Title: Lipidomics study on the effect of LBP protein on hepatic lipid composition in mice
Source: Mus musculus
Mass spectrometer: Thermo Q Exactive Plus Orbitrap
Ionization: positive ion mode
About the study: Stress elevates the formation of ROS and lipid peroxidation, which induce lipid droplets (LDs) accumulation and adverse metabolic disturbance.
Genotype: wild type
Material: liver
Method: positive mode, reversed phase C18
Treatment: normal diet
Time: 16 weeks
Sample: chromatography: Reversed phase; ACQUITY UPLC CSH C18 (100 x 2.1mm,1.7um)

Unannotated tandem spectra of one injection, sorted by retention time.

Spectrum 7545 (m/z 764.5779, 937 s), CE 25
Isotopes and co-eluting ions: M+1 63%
#Mass;abundance
102.1286;999

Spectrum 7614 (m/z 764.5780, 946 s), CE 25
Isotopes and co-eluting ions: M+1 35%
#Mass;abundance
102.1286;999

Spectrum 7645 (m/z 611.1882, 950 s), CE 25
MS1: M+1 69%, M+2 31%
#Mass;abundance
91.0583;123
167.0565;112
239.0961;278
240.0960;174
285.0105;210
286.0113;114
299.0620;196
300.0619;163
313.2752;95
337.2750;62
355.0706;588
356.0714;999
374.0836;99
416.0408;63
418.9952;56
419.9974;102
575.5026;127
611.1818;57

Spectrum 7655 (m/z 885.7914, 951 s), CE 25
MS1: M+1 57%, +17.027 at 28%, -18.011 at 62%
#Mass;abundance
83.0868;10
85.1025;15
95.0871;12
110.9257;11
395.2277;12
432.9647;12
579.5327;72
597.4116;11
601.5193;84
607.5690;39
629.5451;67
848.6652;11
885.7928;999

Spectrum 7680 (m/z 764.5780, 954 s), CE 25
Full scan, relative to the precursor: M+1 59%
#Mass;abundance
102.1286;999

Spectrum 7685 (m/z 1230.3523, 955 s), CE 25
#Mass;abundance
76.0203;970
103.0695;987
176.0249;986
259.7348;999

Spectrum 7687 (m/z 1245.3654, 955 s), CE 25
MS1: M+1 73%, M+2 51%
#Mass;abundance
105.0014;817
110.9294;816
358.7547;858
546.7201;999
1145.5538;861

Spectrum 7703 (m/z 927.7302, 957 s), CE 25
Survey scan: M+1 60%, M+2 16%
#Mass;abundance
461.3624;206
531.3646;107
559.3953;108
577.5223;93
597.4825;113
599.5076;119
656.5049;147
725.5722;232
727.5872;90
739.5928;94
740.5895;132
769.5979;592
771.6129;999
782.6247;97
785.5877;187
827.6387;181
881.7285;310
927.7421;876

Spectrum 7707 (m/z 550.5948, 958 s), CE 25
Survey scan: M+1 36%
#Mass;abundance
90.9776;6
298.3122;9
550.5936;999

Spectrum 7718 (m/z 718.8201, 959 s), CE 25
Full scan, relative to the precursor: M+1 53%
#Mass;abundance
79.8722;7
718.8190;999

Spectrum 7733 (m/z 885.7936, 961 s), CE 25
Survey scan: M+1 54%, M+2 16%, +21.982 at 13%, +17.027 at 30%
#Mass;abundance
80.0301;8
95.0861;9
142.9521;7
312.9477;8
335.2566;15
383.7857;8
579.5346;63
601.5176;79
607.5710;40
629.5444;56
648.8966;8
885.7864;999

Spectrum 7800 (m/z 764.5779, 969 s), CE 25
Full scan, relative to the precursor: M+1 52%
#Mass;abundance
102.1286;999

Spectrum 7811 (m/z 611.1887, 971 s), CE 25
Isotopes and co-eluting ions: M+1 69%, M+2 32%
#Mass;abundance
91.0583;151
167.0567;102
221.0859;62
239.0959;303
240.0964;204
285.0106;146
286.0105;174
299.0638;215
300.0638;149
313.2744;110
337.2747;66
355.0716;673
356.0718;999
373.0807;54
374.0833;69
416.0361;108
419.9969;88
575.5046;131

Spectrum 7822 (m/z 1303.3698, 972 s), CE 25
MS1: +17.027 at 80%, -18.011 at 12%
#Mass;abundance
75.1582;302
75.4727;272
81.7745;292
83.6082;326
254.4937;290
301.5325;999
336.0324;282
489.9205;275

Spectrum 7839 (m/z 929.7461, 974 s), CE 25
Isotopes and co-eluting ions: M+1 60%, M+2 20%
#Mass;abundance
449.2904;91
461.3609;215
487.3777;140
505.3525;113
515.3720;112
559.4012;100
577.5232;96
599.5051;223
658.5157;152
671.5248;128
727.5844;186
742.6151;92
743.6193;118
771.6142;999
787.6077;432
883.7421;262
927.7235;106
929.7506;826

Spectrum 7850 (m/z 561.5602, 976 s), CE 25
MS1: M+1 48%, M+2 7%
#Mass;abundance
140.3831;11
301.5506;13
561.5596;999

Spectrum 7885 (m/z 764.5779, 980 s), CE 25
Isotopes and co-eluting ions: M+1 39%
#Mass;abundance
102.1286;999

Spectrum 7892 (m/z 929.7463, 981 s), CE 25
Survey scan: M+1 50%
#Mass;abundance
449.2925;76
461.3625;141
487.3786;90
505.3530;64
559.4001;72
577.5222;54
599.5037;132
658.5180;99
671.5306;89
727.5888;128
741.6038;53
742.6110;49
743.6183;71
771.6148;505
773.6302;52
787.6124;180
883.7362;147
929.7524;999

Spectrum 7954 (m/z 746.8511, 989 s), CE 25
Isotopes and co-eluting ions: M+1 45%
#Mass;abundance
82.9810;33
82.9873;8
746.8503;999

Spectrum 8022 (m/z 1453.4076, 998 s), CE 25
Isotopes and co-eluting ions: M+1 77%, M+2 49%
#Mass;abundance
134.9508;522
262.9257;493
579.5148;558
600.5045;997
601.5175;665
602.5209;999

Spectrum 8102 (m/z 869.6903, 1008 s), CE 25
#Mass;abundance
88.1130;355
89.1164;72
523.4742;66
545.4572;84
573.4876;40
801.6973;999

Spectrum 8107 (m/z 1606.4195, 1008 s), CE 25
#Mass;abundance
545.4559;56
549.4901;47
551.5053;43
571.4718;80
573.4874;60
801.6971;578
802.7010;178
827.7128;999
828.7161;318

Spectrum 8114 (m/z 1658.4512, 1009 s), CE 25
#Mass;abundance
597.4881;74
623.5043;49
801.6973;213
802.7016;57
827.7132;124
853.7289;239
854.7325;72
879.7438;999
880.7473;302

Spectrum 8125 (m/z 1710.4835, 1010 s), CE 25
#Mass;abundance
575.5039;56
597.4867;106
623.5041;51
853.7286;734
879.7441;999
905.7620;90

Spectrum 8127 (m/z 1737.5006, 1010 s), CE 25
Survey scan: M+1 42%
#Mass;abundance
597.4879;66
623.5033;75
853.7289;214
879.7438;999
880.7469;156
905.7598;412
906.7631;72

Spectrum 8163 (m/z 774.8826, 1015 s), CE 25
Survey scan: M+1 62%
#Mass;abundance
86.0956;35
86.1020;7
193.7109;11
301.5550;12
774.8820;999

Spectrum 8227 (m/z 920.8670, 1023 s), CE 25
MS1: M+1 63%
#Mass;abundance
88.1130;999

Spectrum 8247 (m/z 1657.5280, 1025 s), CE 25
#Mass;abundance
95.0864;45
239.2378;65
551.5052;999
552.5086;169
577.5209;666
578.5244;122

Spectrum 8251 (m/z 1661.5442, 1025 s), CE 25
#Mass;abundance
81.0708;56
83.0865;54
85.1021;43
95.0864;81
109.1020;56
239.2377;89
240.2410;47
551.5053;733
552.5086;999
553.5117;541
554.5150;127
577.5213;421
578.5244;675
579.5280;412
580.5333;125

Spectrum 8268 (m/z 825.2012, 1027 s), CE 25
#Mass;abundance
81.0708;48
83.0865;40
95.0865;67
109.1020;50
239.2379;82
551.5055;999

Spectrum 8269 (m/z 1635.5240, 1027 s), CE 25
#Mass;abundance
95.0864;53
239.2379;70
551.5056;687
552.5088;999
553.5118;575
554.5151;133

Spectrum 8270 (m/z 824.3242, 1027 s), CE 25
#Mass;abundance
81.0710;207
112.9422;245
130.9590;212
239.2371;210
400.9552;187
407.0023;208
551.5078;999

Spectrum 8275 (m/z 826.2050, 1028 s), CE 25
#Mass;abundance
81.0709;45
83.0864;46
85.1021;48
95.0865;71
109.1021;50
239.2378;71
551.5057;471
552.5089;999

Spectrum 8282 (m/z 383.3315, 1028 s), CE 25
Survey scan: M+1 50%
#Mass;abundance
81.0707;30
95.0862;7
107.0500;6
109.1020;7
157.1024;10
163.1491;5
247.2431;9
365.3234;11
383.3318;999

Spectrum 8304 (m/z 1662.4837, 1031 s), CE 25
#Mass;abundance
551.5051;84
573.4875;118
577.5216;54
599.5037;87
829.7287;605
830.7323;109
855.7439;999
856.7473;194

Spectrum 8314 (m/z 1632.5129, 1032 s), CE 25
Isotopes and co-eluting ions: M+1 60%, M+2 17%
#Mass;abundance
551.5054;999
552.5089;150

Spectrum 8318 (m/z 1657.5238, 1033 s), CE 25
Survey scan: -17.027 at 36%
#Mass;abundance
95.0865;41
123.1183;42
239.2380;77
549.4946;54
551.5058;999
577.5217;643
579.5363;43
846.7514;45

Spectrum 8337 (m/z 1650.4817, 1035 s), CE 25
#Mass;abundance
551.5054;105
565.5203;49
573.4874;154
587.5031;71
829.7283;974
830.7318;235
843.7435;999
844.7471;246

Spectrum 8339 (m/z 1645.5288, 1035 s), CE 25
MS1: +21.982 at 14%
#Mass;abundance
95.0865;51
239.2375;68
537.4891;67
551.5054;999
552.5089;128
565.5212;488
566.5254;68
579.5356;71

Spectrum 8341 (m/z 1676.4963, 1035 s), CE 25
#Mass;abundance
551.5038;80
565.5170;49
573.4897;100
577.5179;60
587.5034;53
599.5027;85
829.7286;293
843.7445;595
855.7444;999
869.7609;488

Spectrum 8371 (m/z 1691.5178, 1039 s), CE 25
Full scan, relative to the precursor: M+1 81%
#Mass;abundance
95.0860;71
239.2373;69
551.5051;443
552.5086;538
553.5118;296
573.4867;93
579.5366;707
580.5398;999
581.5428;582
582.5466;135
599.5033;70
829.7279;481
830.7324;105
855.7436;380
856.7469;83
857.7592;238
883.7751;852
884.7774;201

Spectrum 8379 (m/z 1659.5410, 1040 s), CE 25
#Mass;abundance
239.2379;56
551.5055;999
552.5087;113
579.5370;538
580.5397;66

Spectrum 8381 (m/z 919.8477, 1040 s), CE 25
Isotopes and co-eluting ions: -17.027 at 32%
#Mass;abundance
84.9124;263
88.1129;130
551.5060;518
579.5349;999
677.1649;112
703.5006;113

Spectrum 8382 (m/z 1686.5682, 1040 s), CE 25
#Mass;abundance
81.0708;48
95.0866;63
97.1021;44
109.1022;46
239.2377;74
551.5056;999
552.5099;143
577.5214;798
578.5247;118
579.5371;653
580.5414;103
605.5533;267

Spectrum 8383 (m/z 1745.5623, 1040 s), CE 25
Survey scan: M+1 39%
#Mass;abundance
579.5350;49
599.5042;42
627.5367;53
883.7756;999
884.7787;251
909.7937;68

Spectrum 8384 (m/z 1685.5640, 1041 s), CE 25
#Mass;abundance
83.0863;44
85.1022;41
95.0865;75
239.2370;62
551.5062;999
577.5212;835
579.5374;691
605.5523;252

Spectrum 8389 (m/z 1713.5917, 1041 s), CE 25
#Mass;abundance
95.0864;56
239.2378;51
551.5054;360
577.5212;443
579.5366;999
580.5403;76
605.5527;470

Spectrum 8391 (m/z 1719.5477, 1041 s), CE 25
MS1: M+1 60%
#Mass;abundance
579.5350;94
580.5391;57
581.5429;43
599.5037;43
601.5195;77
627.5353;49
857.7593;637
858.7633;100
883.7748;999
884.7781;163

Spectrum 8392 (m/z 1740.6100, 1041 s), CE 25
#Mass;abundance
81.0708;51
83.0865;44
95.0864;74
97.1020;46
109.1020;54
239.2381;40
265.2534;61
551.5051;62
577.5211;881
578.5247;126
579.5366;842
580.5400;133
603.5367;78
605.5526;999
606.5560;156

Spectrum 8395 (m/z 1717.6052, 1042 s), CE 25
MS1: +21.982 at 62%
#Mass;abundance
81.0708;66
83.0865;65
95.0864;94
109.1020;69
239.2379;66
551.5056;254
552.5089;338
553.5120;172
577.5216;299
578.5248;423
579.5345;885
580.5397;999
581.5432;531
582.5466;113
605.5533;280
606.5562;444
607.5598;289
608.5630;74

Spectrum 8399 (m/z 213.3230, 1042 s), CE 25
#Mass;abundance
98.2614;971
125.3779;999
196.0148;769

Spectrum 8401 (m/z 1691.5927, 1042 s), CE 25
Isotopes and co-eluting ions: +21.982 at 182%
#Mass;abundance
81.0708;53
83.0864;50
85.1021;47
95.0864;85
97.1020;44
109.1019;57
239.2377;78
551.5053;420
552.5085;585
553.5115;307
554.5147;68
579.5367;666
580.5397;999
581.5425;573
582.5458;132

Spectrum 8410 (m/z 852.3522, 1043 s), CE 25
#Mass;abundance
180.7968;118
551.5096;514
578.5218;296
579.5374;999

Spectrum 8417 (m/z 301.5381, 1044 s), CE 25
#Mass;abundance
87.6439;999
245.0853;835
299.1005;895

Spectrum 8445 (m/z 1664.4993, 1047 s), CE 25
#Mass;abundance
551.5056;117
573.4871;165
579.5364;60
601.5196;87
829.7286;966
830.7321;188
857.7593;999
858.7631;201

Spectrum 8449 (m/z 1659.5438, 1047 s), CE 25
#Mass;abundance
95.0864;44
239.2381;56
551.5053;999
552.5092;119
579.5368;573
580.5403;71

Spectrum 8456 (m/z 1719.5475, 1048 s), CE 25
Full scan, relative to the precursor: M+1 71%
#Mass;abundance
579.5366;63
599.5031;41
601.5189;81
627.5355;46
857.7592;607
858.7632;110
883.7749;999
884.7781;196

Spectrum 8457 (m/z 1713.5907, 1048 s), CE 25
#Mass;abundance
95.0865;54
109.1020;44
239.2378;48
551.5052;332
552.5092;51
577.5214;448
578.5237;68
579.5366;999
580.5408;153
605.5531;436
606.5559;74

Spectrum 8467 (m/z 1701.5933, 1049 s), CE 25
#Mass;abundance
95.0864;54
239.2377;54
551.5053;450
552.5087;67
565.5206;340
566.5257;52
579.5365;999
580.5398;146
593.5519;413
594.5547;71

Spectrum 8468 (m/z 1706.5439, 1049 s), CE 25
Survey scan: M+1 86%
#Mass;abundance
551.5067;42
573.4866;49
579.5378;71
601.5190;93
615.5364;43
855.7449;117
856.7478;139
857.7596;878
871.7756;999
872.7794;91
